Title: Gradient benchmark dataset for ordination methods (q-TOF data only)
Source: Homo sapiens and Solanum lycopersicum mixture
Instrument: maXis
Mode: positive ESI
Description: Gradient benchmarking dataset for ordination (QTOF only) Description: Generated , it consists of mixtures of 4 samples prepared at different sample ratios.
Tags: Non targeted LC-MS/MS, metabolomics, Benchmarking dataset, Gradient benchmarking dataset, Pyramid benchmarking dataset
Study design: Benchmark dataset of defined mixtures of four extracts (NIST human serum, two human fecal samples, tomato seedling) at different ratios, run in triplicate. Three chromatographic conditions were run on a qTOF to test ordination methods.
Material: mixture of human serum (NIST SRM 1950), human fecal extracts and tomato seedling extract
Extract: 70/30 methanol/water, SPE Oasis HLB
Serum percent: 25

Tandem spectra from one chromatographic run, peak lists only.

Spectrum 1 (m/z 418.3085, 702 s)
108.0438 (129)  136.0380 (1000)  152.0337 (365)  154.0496 (194)  180.0281 (88)  204.0658 (81)  218.0810 (125)  232.0972 (121)  250.1067 (86)  400.2845 (81)

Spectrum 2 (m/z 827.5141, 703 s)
306.9798 (247)  381.3103 (526)  382.3183 (233)  399.3224 (385)  407.3210 (284)  418.2705 (256)  497.2975 (261)  519.2900 (1000)  520.3051 (351)  549.2747 (422)

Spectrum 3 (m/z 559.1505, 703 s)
209.0245 (392)  223.0662 (1000)  224.0667 (373)  225.0640 (557)  287.0056 (340)  299.0659 (373)  301.0634 (388)  356.0694 (330)  357.0762 (326)  358.0640 (450)

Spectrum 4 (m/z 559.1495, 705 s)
223.0617 (654)  225.0582 (851)  227.0396 (605)  287.0052 (788)  299.0603 (809)  300.0602 (652)  301.0624 (833)  356.0736 (439)  357.0665 (1000)  358.0651 (432)

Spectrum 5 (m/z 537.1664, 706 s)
223.0640 (708)  225.0423 (671)  267.0006 (192)  285.0094 (1000)  286.0092 (262)  299.0625 (830)  300.0650 (217)  303.0196 (206)  355.0693 (926)  356.0690 (243)

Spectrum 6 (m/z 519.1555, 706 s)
149.0465 (158)  167.0548 (667)  225.0421 (161)  281.0536 (147)  283.0282 (122)  299.0621 (1000)  300.0630 (310)  301.0580 (123)  344.9767 (212)  359.0272 (134)

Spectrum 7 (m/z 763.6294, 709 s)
184.0736 (57)  236.1592 (32)  250.1809 (125)  355.2654 (51)  357.2771 (44)  373.2727 (32)  379.2823 (1000)  380.2841 (227)  407.3120 (397)  408.3185 (100)

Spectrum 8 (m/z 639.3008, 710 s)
379.2910 (72)  465.2255 (173)  479.2421 (86)  480.2511 (146)  481.2553 (85)  565.2441 (1000)  566.2493 (397)  567.2470 (74)  580.2667 (170)  607.2332 (84)

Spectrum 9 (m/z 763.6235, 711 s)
149.0993 (93)  184.0741 (309)  185.0765 (134)  335.2610 (145)  355.2603 (115)  379.2815 (1000)  380.2870 (293)  407.3117 (413)  408.3202 (143)  581.4147 (121)

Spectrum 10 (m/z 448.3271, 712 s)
109.1014 (82)  121.0930 (106)  133.1057 (95)  135.1138 (73)  149.0953 (1000)  150.0979 (301)  165.0501 (91)  165.0903 (146)  189.1277 (99)  387.2819 (184)

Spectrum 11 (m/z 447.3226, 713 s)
107.0819 (92)  109.1002 (108)  121.0999 (91)  136.0385 (105)  149.0943 (1000)  150.0984 (176)  165.0899 (117)  175.1469 (98)  387.2850 (230)  388.2885 (95)

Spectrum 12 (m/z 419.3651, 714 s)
136.0501 (86)  137.0590 (1000)  138.0645 (152)  149.0947 (49)  163.0740 (189)  177.0908 (853)  178.0938 (94)  191.1061 (343)  192.1109 (48)  400.3340 (58)

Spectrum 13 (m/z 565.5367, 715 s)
109.0998 (216)  121.1010 (209)  135.1157 (418)  139.1115 (192)  149.1316 (277)  163.1472 (244)  177.1630 (180)  247.2424 (601)  265.2529 (1000)  266.2567 (214)

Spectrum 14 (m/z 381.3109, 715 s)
130.9987 (273)  153.0188 (239)  157.0157 (305)  170.9947 (235)  174.9887 (516)  176.9858 (233)  185.0107 (610)  189.0065 (1000)  199.0276 (378)  203.0222 (361)

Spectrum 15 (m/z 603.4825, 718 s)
107.0838 (25)  147.0886 (26)  171.1158 (47)  184.0736 (76)  213.1219 (26)  321.2134 (105)  339.2205 (1000)  340.2224 (184)  341.2235 (41)  357.2328 (249)

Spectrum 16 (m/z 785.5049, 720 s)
184.0733 (310)  317.2090 (30)  401.3044 (165)  403.2795 (60)  405.2094 (32)  405.2970 (1000)  406.3000 (192)  491.2646 (104)  492.2689 (48)  783.4541 (39)

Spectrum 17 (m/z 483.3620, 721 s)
85.0283 (491)  162.9954 (430)  189.0040 (443)  189.1606 (583)  195.1025 (452)  225.0468 (377)  235.0965 (399)  339.2239 (732)  481.3387 (829)  481.3698 (1000)

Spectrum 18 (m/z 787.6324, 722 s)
184.0716 (181)  223.0552 (29)  335.2566 (23)  405.2982 (1000)  406.2087 (25)  406.3027 (255)  407.3109 (46)  491.2744 (37)  492.2692 (27)  785.4818 (201)

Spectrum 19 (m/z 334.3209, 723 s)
95.0839 (1000)  98.0593 (796)  109.0988 (422)  110.0608 (458)  121.1031 (571)  123.1181 (402)  151.1124 (436)  154.1194 (409)  168.1389 (442)  182.1502 (385)

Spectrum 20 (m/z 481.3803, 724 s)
153.9887 (737)  186.0208 (628)  219.0961 (830)  231.8921 (737)  237.1264 (621)  278.9086 (737)  292.2110 (822)  306.9523 (698)  453.3181 (729)  479.3480 (1000)

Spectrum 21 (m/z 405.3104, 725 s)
109.0999 (146)  125.0216 (541)  133.1040 (130)  137.0629 (157)  307.1465 (139)  323.2948 (347)  339.2193 (1000)  345.2875 (166)  357.2278 (326)

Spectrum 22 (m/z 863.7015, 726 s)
405.2991 (106)  406.2945 (37)  481.3646 (1000)  482.3691 (330)  483.3387 (29)  483.3753 (65)  485.3580 (39)

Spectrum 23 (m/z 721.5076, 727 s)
181.0510 (453)  183.0325 (819)  184.0748 (665)  187.0250 (1000)  201.0421 (959)  215.0580 (629)  237.1118 (472)  361.2032 (444)  379.2128 (888)  439.2346 (815)

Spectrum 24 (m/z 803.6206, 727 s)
306.2863 (24)  361.2702 (38)  405.2984 (1000)  406.2993 (266)  407.3053 (36)  421.2915 (814)  422.2948 (225)  423.2903 (60)  439.1431 (30)  521.1807 (24)

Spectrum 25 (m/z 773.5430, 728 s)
133.1007 (167)  135.1164 (135)  147.1153 (166)  161.1313 (183)  241.1958 (179)  259.2047 (1000)  333.2429 (470)  335.2596 (777)  611.4660 (786)  612.4706 (413)

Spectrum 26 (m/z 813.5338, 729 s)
184.0721 (546)  259.2029 (123)  317.2136 (191)  337.2793 (204)  405.2968 (225)  519.2927 (1000)  520.2924 (260)  535.2879 (639)  536.2925 (220)  811.5997 (123)

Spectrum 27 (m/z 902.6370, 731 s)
154.0546 (70)  201.1581 (75)  339.2682 (118)  340.2689 (80)  357.2786 (81)  492.3128 (1000)  493.3122 (435)  494.3214 (102)  543.1985 (85)  544.1945 (65)

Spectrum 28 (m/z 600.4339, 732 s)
165.0916 (388)  181.1236 (149)  185.1311 (140)  203.1440 (235)  207.1387 (142)  221.1540 (1000)  247.1688 (132)  287.2003 (126)  313.2149 (133)  340.2411 (253)

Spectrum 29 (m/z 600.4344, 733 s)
145.1005 (117)  157.1004 (101)  165.0905 (514)  203.1435 (317)  221.1536 (1000)  222.1581 (147)  247.1693 (197)  287.1994 (187)  340.2393 (182)  440.2926 (123)

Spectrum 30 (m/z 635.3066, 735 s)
339.2184 (88)  473.1953 (85)  474.1983 (82)  475.2086 (105)  547.2617 (254)  575.2661 (1000)  576.2648 (254)  577.2717 (99)  607.2823 (300)  608.2995 (101)

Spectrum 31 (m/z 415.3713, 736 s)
123.0803 (50)  151.0752 (1000)  152.0764 (50)  161.1330 (102)  177.0906 (111)  191.1068 (339)  192.1116 (34)  205.1216 (102)  255.2104 (93)  273.2235 (75)

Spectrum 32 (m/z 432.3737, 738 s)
150.0664 (189)  151.0747 (1000)  152.0796 (171)  164.0818 (33)  175.0722 (46)  191.1061 (364)  192.1099 (35)  205.1244 (38)  414.3483 (494)  415.3544 (109)

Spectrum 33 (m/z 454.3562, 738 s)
85.0851 (299)  107.0838 (352)  147.1167 (559)  149.1356 (331)  172.0514 (937)  189.1612 (361)  200.1947 (293)  213.0842 (379)  305.2825 (1000)  306.2906 (355)

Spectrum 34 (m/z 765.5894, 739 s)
309.2561 (177)  337.2503 (133)  339.2654 (66)  355.2628 (633)  356.2657 (120)  357.2779 (1000)  358.2810 (202)  373.2728 (151)  729.5457 (117)  730.5504 (73)

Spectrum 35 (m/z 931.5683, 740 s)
307.2267 (102)  491.2599 (110)  653.3125 (1000)  654.3203 (297)  655.3278 (86)  681.3455 (437)  682.3383 (83)  769.4810 (160)  770.4969 (108)  811.5532 (77)

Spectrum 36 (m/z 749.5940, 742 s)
107.0857 (69)  121.0987 (82)  135.1157 (60)  175.1483 (80)  215.1779 (69)  307.2276 (140)  308.2360 (80)  335.2607 (102)  357.2786 (1000)  358.2823 (214)

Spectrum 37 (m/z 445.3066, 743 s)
105.0701 (225)  109.0643 (218)  145.1014 (216)  151.1495 (206)  165.0922 (1000)  189.1631 (208)  191.0982 (199)  303.2690 (210)  341.2289 (199)  385.2798 (801)

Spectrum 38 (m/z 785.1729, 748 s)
147.1158 (33)  184.0724 (1000)  185.0791 (57)  219.1701 (90)  275.2069 (45)  294.2814 (47)  335.2522 (107)  524.4517 (39)  524.5003 (218)  525.5004 (110)

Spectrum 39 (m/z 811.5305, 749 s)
124.9993 (89)  184.0720 (1000)  193.1274 (85)  315.1895 (211)  357.2796 (116)  400.3294 (66)  519.2950 (449)  520.2910 (109)  533.2761 (104)  808.5325 (131)

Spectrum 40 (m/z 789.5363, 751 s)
133.1032 (111)  184.0715 (228)  219.1749 (1000)  220.1767 (195)  275.1992 (379)  335.2557 (666)  336.2611 (150)  349.2404 (222)  407.3114 (297)  609.4493 (426)

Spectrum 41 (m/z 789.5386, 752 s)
179.1415 (246)  184.0724 (455)  219.1751 (604)  275.1991 (1000)  276.2079 (189)  335.2549 (579)  336.2605 (171)  349.2331 (293)  609.4454 (476)  610.4531 (171)

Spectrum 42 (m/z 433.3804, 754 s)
123.0790 (29)  151.0749 (1000)  152.0778 (110)  177.0892 (38)  191.1065 (130)  205.1215 (52)

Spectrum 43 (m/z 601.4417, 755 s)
145.0995 (168)  147.0799 (148)  165.0906 (569)  181.1212 (139)  203.1422 (340)  221.1532 (1000)  222.1558 (155)  247.1686 (128)  340.2386 (191)  440.2915 (134)

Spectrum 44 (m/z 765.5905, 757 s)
184.0757 (186)  309.2572 (484)  335.2558 (210)  337.2533 (219)  355.2642 (809)  357.2779 (1000)  358.2818 (149)  373.2739 (953)  374.2743 (276)  391.2851 (484)

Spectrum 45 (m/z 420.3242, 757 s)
108.0443 (254)  110.0609 (62)  121.0974 (73)  136.0388 (1000)  137.0390 (77)  154.0490 (215)  220.0989 (56)  247.2479 (60)  346.2391 (57)  402.2979 (160)

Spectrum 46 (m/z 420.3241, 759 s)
108.0432 (156)  109.0988 (32)  110.0591 (80)  136.0386 (1000)  137.0412 (69)  154.0500 (138)  234.1143 (33)  376.3220 (39)  402.3026 (143)  403.3023 (42)

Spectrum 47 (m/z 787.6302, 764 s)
125.0211 (28)  184.0732 (363)  191.1094 (30)  312.2975 (33)  313.2698 (39)  397.2652 (33)  405.2978 (1000)  406.3022 (326)  407.3037 (88)  524.5014 (66)

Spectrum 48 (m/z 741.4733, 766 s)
125.0601 (100)  184.0746 (112)  203.1752 (152)  235.9108 (107)  306.2881 (291)  317.1730 (104)  337.2654 (125)  491.2652 (1000)  629.4443 (268)  630.4429 (108)

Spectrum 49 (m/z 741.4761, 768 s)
111.0804 (58)  147.1166 (68)  306.2789 (133)  307.2324 (111)  469.2852 (61)  491.2627 (1000)  492.2661 (218)  585.4311 (62)  629.4421 (211)  630.4410 (86)

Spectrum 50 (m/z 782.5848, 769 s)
184.0731 (1000)  185.0700 (59)  208.0611 (105)  339.2671 (171)  354.1766 (68)  423.3159 (58)  464.2832 (603)  465.2874 (249)  482.2798 (58)  524.5088 (153)

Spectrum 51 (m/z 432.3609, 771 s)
120.0801 (1000)  121.0808 (49)  129.0706 (51)  131.0470 (73)  151.0732 (130)  153.0458 (54)  165.0928 (94)  166.0855 (395)  169.0234 (49)  237.1081 (58)

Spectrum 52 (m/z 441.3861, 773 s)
109.1023 (907)  119.0855 (593)  135.1158 (925)  147.1155 (876)  149.1260 (677)  159.1111 (730)  161.1312 (549)  189.1630 (1000)  235.1706 (655)  287.2386 (837)

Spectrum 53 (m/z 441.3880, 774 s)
107.0850 (334)  135.1163 (375)  149.0940 (326)  161.1321 (285)  163.1113 (318)  177.1635 (290)  189.1627 (516)  235.1704 (686)  287.2371 (1000)  423.3646 (269)

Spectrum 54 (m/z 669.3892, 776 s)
286.0299 (209)  306.2782 (1000)  307.2797 (289)  318.0522 (99)  320.0581 (78)  364.0877 (106)  366.0936 (75)  622.0312 (136)  666.5081 (71)  669.3807 (101)

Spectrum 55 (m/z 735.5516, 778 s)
184.0730 (167)  300.2664 (122)  592.4377 (1000)  593.4379 (323)  594.4370 (157)  610.4460 (850)  611.4564 (235)  612.4532 (112)  717.5181 (533)  718.5287 (382)

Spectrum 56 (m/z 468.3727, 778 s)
165.0899 (211)  186.0636 (1000)  204.0748 (214)  305.2775 (711)

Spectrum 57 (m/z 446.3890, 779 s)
164.0832 (238)  165.0905 (1000)  166.0936 (101)  177.0896 (52)  189.0909 (44)  191.1077 (48)  203.1057 (56)  205.1215 (154)  428.3636 (393)  429.3676 (118)

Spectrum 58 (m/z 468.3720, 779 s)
166.0921 (250)  186.0674 (1000)  188.0854 (294)  305.2846 (916)

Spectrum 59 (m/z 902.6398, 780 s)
321.2551 (33)  339.2665 (150)  340.2731 (41)  357.2768 (89)  492.3108 (1000)  493.3142 (292)  494.3158 (62)  510.3189 (61)  848.5818 (51)  866.5867 (41)

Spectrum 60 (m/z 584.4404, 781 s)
157.1024 (265)  159.1158 (250)  165.0922 (298)  171.1164 (317)  197.1349 (288)  211.1443 (228)  221.1541 (266)  299.1372 (1000)  504.3571 (292)  558.0186 (352)

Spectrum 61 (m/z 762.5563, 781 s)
138.0896 (161)  154.0874 (99)  184.0733 (1000)  185.0771 (210)  272.2577 (73)  332.2958 (73)  350.3016 (76)  363.3137 (53)  410.3250 (94)  426.3294 (57)

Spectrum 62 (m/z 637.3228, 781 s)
459.2216 (108)  473.2316 (69)  486.2054 (63)  559.2692 (1000)  560.2698 (356)  587.2657 (265)  588.2720 (98)  619.2902 (555)  620.2927 (314)  621.2962 (64)

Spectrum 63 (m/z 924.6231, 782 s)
93.0129 (252)  199.1288 (274)  258.1397 (271)  468.3549 (255)  494.3300 (258)  532.3075 (1000)  533.3072 (411)  922.0107 (739)  922.0496 (742)  923.0112 (525)

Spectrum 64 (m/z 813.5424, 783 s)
147.1159 (147)  180.1052 (129)  181.1025 (167)  184.0730 (1000)  185.0749 (152)  469.3596 (151)  519.2938 (531)  520.2991 (145)  521.3071 (194)  535.2941 (374)

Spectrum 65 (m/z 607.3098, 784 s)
447.2062 (101)  459.2206 (108)  460.2325 (208)  495.4055 (92)  505.2296 (84)  547.1743 (75)  547.2684 (1000)  548.2734 (619)  549.2811 (154)  575.2598 (86)

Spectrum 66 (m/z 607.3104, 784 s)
459.2184 (64)  460.2229 (123)  461.2348 (145)  462.2510 (58)  505.2270 (72)  519.2372 (68)  547.2691 (1000)  548.2737 (449)  549.2704 (93)  579.2896 (64)

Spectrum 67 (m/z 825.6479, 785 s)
287.2013 (50)  289.2103 (53)  357.2787 (136)  397.3112 (1000)  398.3110 (298)  399.3244 (48)  423.3077 (781)  424.3133 (213)  437.1952 (111)  771.5926 (49)

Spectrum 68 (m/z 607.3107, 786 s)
459.2168 (58)  460.2242 (101)  461.2327 (119)  462.2379 (43)  505.2230 (53)  547.2689 (1000)  548.2726 (392)  549.2743 (72)  575.2667 (59)  579.2926 (46)

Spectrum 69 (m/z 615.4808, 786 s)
107.0815 (147)  131.0857 (143)  175.1482 (137)  187.1451 (155)  317.2113 (197)  335.2213 (1000)  336.2222 (178)  337.2294 (133)  613.3166 (121)  613.4362 (231)

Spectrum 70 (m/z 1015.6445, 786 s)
629.2711 (1000)  630.2755 (390)  631.2784 (101)

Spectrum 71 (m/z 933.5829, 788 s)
179.1461 (593)  277.2116 (380)  351.2482 (426)  589.4846 (737)  590.4918 (426)  629.2645 (830)  630.2774 (671)  655.3455 (407)  656.3488 (457)  681.3460 (1000)

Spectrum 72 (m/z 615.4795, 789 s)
199.0219 (96)  317.2072 (241)  329.2471 (379)  330.2448 (94)  335.2193 (1000)  336.2313 (158)  337.2326 (344)  338.2375 (129)  339.2548 (102)  613.4359 (194)

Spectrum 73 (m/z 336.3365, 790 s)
95.0838 (211)  98.0583 (1000)  109.1022 (196)  126.0884 (219)  157.0794 (287)  182.1530 (226)  210.1826 (228)  236.8772 (200)  252.2316 (215)  280.2661 (209)

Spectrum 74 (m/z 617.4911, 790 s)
199.0159 (192)  335.2205 (599)  337.2318 (433)  339.2496 (250)  393.9662 (201)  475.9973 (194)  477.9839 (299)  540.0099 (978)  558.0231 (375)  615.4611 (1000)

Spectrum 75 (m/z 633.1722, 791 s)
130.0629 (402)  143.0864 (388)  223.0587 (397)  225.0483 (809)  261.1863 (397)  270.9712 (498)  287.0182 (407)  301.0685 (598)  305.0148 (488)  357.0723 (1000)

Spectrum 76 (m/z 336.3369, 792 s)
95.0838 (309)  98.0573 (261)  109.0998 (415)  126.0908 (227)  140.1054 (294)  154.1222 (394)  196.1671 (221)  212.2365 (271)  280.2614 (1000)  281.2657 (323)

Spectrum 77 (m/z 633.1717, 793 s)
223.0610 (436)  225.0460 (469)  225.0619 (513)  227.0429 (415)  287.0069 (586)  299.0603 (493)  301.0604 (566)  355.0745 (578)  357.0685 (1000)  358.0701 (419)

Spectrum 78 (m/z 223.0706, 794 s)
132.9584 (134)  162.9704 (122)  169.0352 (251)  171.0115 (143)  191.0004 (760)  191.9989 (146)  207.0327 (579)  208.0333 (264)  209.0115 (1000)  214.9839 (121)

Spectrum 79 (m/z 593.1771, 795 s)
167.0543 (635)  239.0974 (610)  285.0107 (1000)  286.0099 (315)  287.0093 (224)  299.0620 (629)  303.0196 (222)  355.0716 (789)  356.0698 (350)  418.9962 (286)

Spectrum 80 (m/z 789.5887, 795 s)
184.0741 (627)  357.2816 (216)  358.2795 (331)  397.2690 (854)  398.2744 (358)  415.2816 (1000)  416.2896 (168)  433.3010 (145)

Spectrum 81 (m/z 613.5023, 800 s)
145.0995 (483)  147.1179 (504)  159.1182 (502)  161.1316 (427)  173.1290 (359)  259.2076 (579)  261.2222 (726)  335.2585 (1000)  337.2694 (561)  595.4674 (371)

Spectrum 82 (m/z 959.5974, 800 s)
130.1586 (39)  185.1772 (47)  335.2544 (94)  336.2609 (47)  537.3137 (49)  681.3438 (1000)  682.3527 (329)  683.3541 (97)  797.5021 (91)  798.5247 (50)

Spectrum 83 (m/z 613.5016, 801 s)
121.0992 (369)  135.1159 (445)  147.1153 (391)  149.1319 (329)  159.1166 (388)  161.1327 (375)  259.2047 (513)  261.2216 (742)  335.2580 (1000)  595.4742 (361)

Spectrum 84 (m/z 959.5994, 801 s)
335.2573 (87)  336.2635 (74)  519.2957 (49)  681.3458 (1000)  682.3452 (338)  683.3552 (75)  797.5143 (169)  798.5186 (48)

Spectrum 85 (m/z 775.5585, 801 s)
121.1030 (110)  135.1149 (94)  147.1158 (79)  159.1162 (82)  259.2089 (116)  261.2216 (211)  335.2587 (1000)  336.2625 (313)  369.2411 (83)  613.4853 (182)

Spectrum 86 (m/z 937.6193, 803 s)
145.0472 (99)  259.2045 (74)  261.2219 (203)  301.2264 (64)  335.2574 (1000)  336.2627 (173)  337.2688 (119)  595.4733 (101)  613.4869 (93)  614.4884 (70)

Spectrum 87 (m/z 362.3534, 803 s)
96.0780 (373)  109.1040 (507)  110.0633 (377)  112.0766 (1000)  123.0781 (381)  140.1057 (438)  151.1086 (381)  154.1181 (573)  222.1616 (469)  306.2828 (669)

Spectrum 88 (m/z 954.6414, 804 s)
241.2025 (69)  259.2005 (118)  261.2210 (253)  335.1975 (54)  335.2583 (1000)  336.2640 (216)  337.2722 (145)  595.4701 (100)  613.4829 (114)  681.3453 (149)

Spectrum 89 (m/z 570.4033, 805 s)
182.0479 (1000)  194.0479 (260)  196.0644 (376)  250.1110 (361)  284.2953 (218)  312.3263 (175)  502.3271 (196)  503.3296 (150)  514.3170 (213)  568.5599 (172)

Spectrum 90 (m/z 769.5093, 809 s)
123.0825 (127)  184.0726 (570)  277.1870 (114)  357.2878 (111)  489.2487 (165)  491.2634 (170)  519.3143 (109)  599.4271 (118)  767.4725 (1000)  767.5836 (147)

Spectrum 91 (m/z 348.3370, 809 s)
84.0897 (378)  86.0970 (715)  112.0732 (1000)  124.1064 (430)  138.0916 (687)  261.1613 (402)  299.0003 (762)  320.3299 (514)

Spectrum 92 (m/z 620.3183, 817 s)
393.9709 (121)  455.9900 (85)  461.2315 (84)  475.9937 (115)  477.9898 (206)  540.0065 (525)  558.0177 (170)  561.2863 (1000)  562.2896 (337)  593.2760 (132)

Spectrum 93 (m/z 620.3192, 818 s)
393.9717 (80)  455.9884 (87)  461.2321 (98)  475.9932 (101)  477.9897 (169)  540.0077 (496)  558.0176 (156)  561.2858 (1000)  562.2893 (347)  593.2780 (129)

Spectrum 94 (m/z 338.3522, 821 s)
95.0843 (800)  97.0633 (571)  100.0747 (684)  107.0850 (882)  109.1004 (676)  111.0788 (645)  114.0909 (632)  121.1007 (828)  135.1158 (1000)  149.1324 (792)

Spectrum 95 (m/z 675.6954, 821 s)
135.1165 (53)  139.1121 (50)  149.1322 (59)  163.1486 (43)  184.0728 (73)  303.3032 (152)  321.3146 (288)  322.3205 (75)  338.3417 (1000)  339.3454 (262)

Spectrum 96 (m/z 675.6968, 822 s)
111.1151 (70)  114.0905 (63)  121.0998 (63)  135.1156 (77)  149.1320 (69)  303.3043 (214)  321.3153 (305)  322.3188 (64)  338.3411 (1000)  339.3445 (233)

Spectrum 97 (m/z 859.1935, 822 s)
86.0692 (837)  184.0285 (909)  230.0770 (837)  286.0150 (847)  356.0701 (1000)

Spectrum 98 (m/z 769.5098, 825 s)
127.0385 (87)  149.1319 (130)  184.0721 (169)  185.0415 (111)  243.0852 (90)  362.3002 (92)  491.2614 (1000)  492.2648 (432)  519.2921 (469)  520.2917 (105)

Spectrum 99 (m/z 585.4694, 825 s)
121.0989 (588)  133.1019 (630)  145.1002 (803)  147.1156 (1000)  149.1322 (549)  161.1321 (561)  307.2281 (958)  335.2621 (560)  493.4046 (739)  558.0165 (513)

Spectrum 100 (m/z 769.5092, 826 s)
185.0411 (49)  243.0862 (41)  307.2274 (81)  335.2552 (42)  469.2805 (42)  491.2624 (1000)  492.2675 (291)  493.2706 (47)  519.2934 (451)  520.2958 (135)

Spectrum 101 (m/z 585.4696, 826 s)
121.1000 (781)  133.1006 (930)  135.1160 (782)  147.1168 (744)  159.1174 (774)  161.1313 (804)  173.1321 (794)  307.2276 (794)  335.2584 (1000)  567.4434 (893)

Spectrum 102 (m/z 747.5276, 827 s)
133.1008 (147)  135.1165 (227)  147.1168 (214)  215.1788 (250)  261.2216 (232)  307.2276 (1000)  308.2321 (156)  335.2586 (719)  336.2615 (236)  585.4530 (217)

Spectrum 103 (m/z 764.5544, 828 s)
121.1004 (141)  135.1143 (158)  215.1818 (191)  233.1899 (169)  261.2239 (214)  307.2260 (973)  308.2304 (193)  335.2577 (1000)  336.2618 (170)  567.4469 (146)

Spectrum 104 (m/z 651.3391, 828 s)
473.2275 (91)  559.2729 (1000)  560.2695 (375)  561.2720 (61)  577.2786 (94)  578.2861 (74)  587.2654 (176)  588.2696 (82)  619.2959 (695)  620.2930 (259)

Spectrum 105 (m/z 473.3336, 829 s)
147.1166 (30)  249.0667 (378)  305.1312 (853)  306.1357 (139)  361.1936 (1000)  362.1955 (217)  363.1839 (39)  417.2549 (92)  418.2512 (39)  471.3417 (42)

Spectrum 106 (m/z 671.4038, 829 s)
286.0262 (181)  288.0236 (61)  308.2962 (1000)  309.2973 (239)  318.0548 (147)  319.0570 (46)  346.0879 (54)  364.0959 (87)  366.0962 (45)  669.4770 (84)

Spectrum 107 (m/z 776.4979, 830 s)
121.0995 (211)  135.1152 (167)  307.1220 (237)  307.2294 (1000)  308.2369 (153)  335.1521 (282)  335.2603 (216)  469.2819 (491)  497.3136 (168)  773.4997 (349)

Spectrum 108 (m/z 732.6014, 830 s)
135.1158 (122)  173.1324 (67)  184.0762 (76)  201.1672 (90)  215.1783 (235)  321.2569 (106)  339.2686 (257)  340.2629 (80)  414.2994 (1000)  415.3040 (310)

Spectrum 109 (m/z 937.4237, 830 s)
99.0755 (44)  491.2690 (89)  519.2956 (68)  769.3845 (80)  769.4872 (1000)  770.4835 (585)  771.4954 (145)  934.1549 (50)  934.2015 (100)  935.5694 (150)

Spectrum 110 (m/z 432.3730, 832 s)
135.0790 (51)  151.0742 (236)  164.0818 (179)  173.0922 (68)  177.0932 (41)  189.0908 (112)  191.1062 (1000)  192.1099 (151)  203.1077 (58)  205.1263 (53)

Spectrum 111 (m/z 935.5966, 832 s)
123.1125 (163)  657.3339 (149)  675.3737 (158)  681.3461 (180)  769.4868 (1000)  770.4449 (121)  770.4888 (415)  773.5100 (174)  933.1705 (473)

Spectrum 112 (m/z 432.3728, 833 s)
135.0794 (61)  151.0753 (430)  152.0824 (88)  164.0827 (292)  165.0880 (60)  177.0909 (102)  189.0902 (153)  191.1065 (1000)  192.1091 (117)  203.1067 (51)

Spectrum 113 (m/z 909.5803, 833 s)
107.0880 (173)  491.2613 (230)  653.3189 (1000)  654.3123 (393)  659.3685 (609)  661.3697 (141)  747.5034 (256)  769.4891 (559)  770.4935 (337)  771.4758 (133)

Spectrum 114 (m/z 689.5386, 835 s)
184.0761 (302)  255.1613 (203)  263.2358 (244)  435.2747 (240)  552.5262 (203)  575.5030 (1000)  576.5130 (203)

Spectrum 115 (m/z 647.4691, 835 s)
105.0695 (95)  179.1049 (144)  313.2718 (184)  322.8910 (94)  335.1834 (1000)  336.1924 (100)  390.8749 (102)  391.2002 (355)  392.2180 (137)  645.4899 (479)

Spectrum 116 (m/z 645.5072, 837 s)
82.0741 (257)  256.0698 (248)  335.1852 (1000)  391.2173 (680)  643.4692 (414)

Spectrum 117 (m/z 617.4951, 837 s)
335.2186 (668)  339.2473 (370)  351.9581 (178)  393.9713 (344)  413.9776 (136)  455.9906 (188)  476.0017 (300)  477.9909 (294)  540.0040 (1000)  558.0173 (435)

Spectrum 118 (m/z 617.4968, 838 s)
335.2255 (574)  339.2523 (372)  351.9682 (181)  413.9760 (203)  455.9911 (220)  475.9941 (322)  477.9928 (310)  540.0083 (1000)  558.0210 (475)  615.4670 (237)
